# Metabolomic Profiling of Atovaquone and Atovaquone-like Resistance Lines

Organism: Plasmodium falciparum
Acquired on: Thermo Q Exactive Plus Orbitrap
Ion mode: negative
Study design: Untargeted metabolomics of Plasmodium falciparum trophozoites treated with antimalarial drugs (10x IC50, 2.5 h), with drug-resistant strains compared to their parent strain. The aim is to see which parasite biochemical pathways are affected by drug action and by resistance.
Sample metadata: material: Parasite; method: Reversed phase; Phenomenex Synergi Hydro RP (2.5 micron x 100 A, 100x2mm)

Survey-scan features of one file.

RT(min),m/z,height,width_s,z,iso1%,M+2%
17.11,435.284,9.6e4,9,1,20,-
17.11,459.306,9.4e4,18,1,20,-
17.11,313.214,9.0e4,15,1,18,-
17.11,269.187,7.5e4,14,-,-,-
17.12,415.299,8.1e4,9,-,-,-
17.13,343.260,2.3e5,10,1,21,-
17.13,406.308,1.6e5,7,1,29,-
17.13,429.333,5.2e4,17,1,26,-
17.13,424.355,5.2e4,11,-,-,-
17.14,251.051,7.9e4,17,-,-,-
17.14,411.287,7.3e4,7,1,29,-
17.14,357.240,6.3e4,14,-,-,-
17.15,464.313,1.0e5,7,1,25,-
17.15,330.229,6.2e4,13,-,-,-
17.15,360.165,5.8e4,7,-,-,-
17.16,260.187,1.6e5,21,1,14,-
17.16,261.134,1.2e5,10,1,15,-
17.17,302.197,2.4e5,11,1,16,-
17.17,379.297,1.9e5,8,1,22,-
17.17,302.234,1.6e5,9,1,18,-
17.17,289.213,1.5e5,12,1,13,-
17.17,305.023,9.8e4,63,-,-,-
17.17,427.318,8.4e4,16,1,20,-
17.17,328.250,7.8e4,10,-,-,-
17.17,387.323,7.3e4,11,1,24,-
17.17,307.239,7.3e4,8,-,-,-
17.17,282.135,5.5e4,7,-,-,-
17.18,356.208,2.1e5,8,1,19,-
17.20,480.417,1.3e5,7,1,31,-
17.20,411.323,1.1e5,8,1,24,-
17.20,259.119,8.6e4,7,-,-,-
17.20,374.291,7.4e4,8,-,-,-
17.20,414.297,4.9e4,16,-,-,-
17.21,352.247,2.5e5,7,1,21,-
17.21,429.370,2.0e5,8,1,26,-
17.21,376.269,1.8e5,5,-,-,-
17.21,485.433,1.4e5,5,1,29,-
17.21,331.265,9.5e4,7,-,-,-
17.21,375.272,8.2e4,5,-,-,-
17.22,266.213,1.7e5,7,1,17,-
